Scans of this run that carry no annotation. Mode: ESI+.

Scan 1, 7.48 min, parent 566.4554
95.051|1
217.175|1
281.281|5
282.267|19
283.272|2
284.282|4
299.292|4
309.317|2
310.299|15
311.283|2
327.324|3
328.331|1
450.362|1
536.414|1
545.414|2
548.449|3
549.445|2
563.372|1
563.457|2
564.444|6
564.605|3
566.457|100

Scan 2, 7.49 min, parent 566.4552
95.051|1
97.031|1
123.086|1
231.192|1
281.280|4
282.264|12
283.265|1
284.283|1
299.294|4
309.317|3
310.297|15
311.300|3
312.300|2
327.325|3
438.361|1
478.402|1
545.417|1
548.443|2
563.459|2
564.441|6
564.606|2
566.456|100

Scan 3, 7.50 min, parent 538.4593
137.104|4
173.110|2
256.245|8
282.258|2
283.249|5
284.280|3
311.284|5
422.376|2
440.383|100
441.388|30
442.394|5
520.453|5
536.443|51
538.458|54

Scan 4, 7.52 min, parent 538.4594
147.090|2
161.108|2
175.126|2
256.246|4
283.252|2
311.282|4
405.346|3
422.374|3
440.383|100
441.387|32
442.389|6
520.451|4
521.454|2
536.443|56
538.459|38

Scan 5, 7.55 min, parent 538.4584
121.071|3
133.072|3
173.108|2
189.144|2
245.209|2
256.248|8
282.263|4
283.248|3
284.279|4
311.279|4
405.339|2
422.373|3
440.383|100
441.389|31
442.391|5
494.430|5
505.363|4
520.449|12
521.453|4
536.444|67
536.609|3
538.459|58

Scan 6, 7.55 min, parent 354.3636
88.039|10
102.059|8
107.051|3
123.050|3
295.137|4
354.364|100

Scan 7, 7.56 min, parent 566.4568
109.070|7
121.071|2
282.264|17
283.249|3
284.283|8
299.297|3
309.310|4
310.300|7
311.297|6
312.310|3
411.352|3
450.359|3
466.402|3
520.450|3
536.413|3
546.432|2
563.327|2
563.376|3
563.448|5
564.442|13
564.604|7
566.455|100

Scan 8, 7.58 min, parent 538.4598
109.069|2
121.069|2
256.248|6
282.268|2
284.281|2
311.281|3
405.343|2
440.383|100
441.386|35
442.388|5
505.359|4
520.448|8
521.448|5
536.389|2
536.444|59
538.458|43

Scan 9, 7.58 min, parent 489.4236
109.068|2
119.051|2
121.067|2
180.155|3
225.166|5
431.342|2
486.394|2
487.345|4
487.409|49
489.424|100

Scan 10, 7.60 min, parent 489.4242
70.027|1
105.034|1
180.151|3
319.203|1
486.461|2
486.503|2
487.357|4
487.409|47
487.489|1
489.423|100

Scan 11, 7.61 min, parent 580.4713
108.055|1
123.087|1
125.066|1
149.069|1
158.093|1
184.109|1
191.129|1
240.145|1
422.375|1
423.368|1
534.442|1
548.450|1
549.435|1
553.493|1
562.457|2
563.469|1
564.471|1
577.438|1
578.455|4
578.524|1
578.668|1
580.471|100

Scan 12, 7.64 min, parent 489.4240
93.037|2
123.009|2
180.150|2
225.163|2
447.361|2
487.355|4
487.407|57
489.424|100

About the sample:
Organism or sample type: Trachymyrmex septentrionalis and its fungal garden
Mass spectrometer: impact HD
Extract: dichloromethane:methanol 2:1
Material: fungus garden
Latitude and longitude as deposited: 39.87 N, 74.53 W
Data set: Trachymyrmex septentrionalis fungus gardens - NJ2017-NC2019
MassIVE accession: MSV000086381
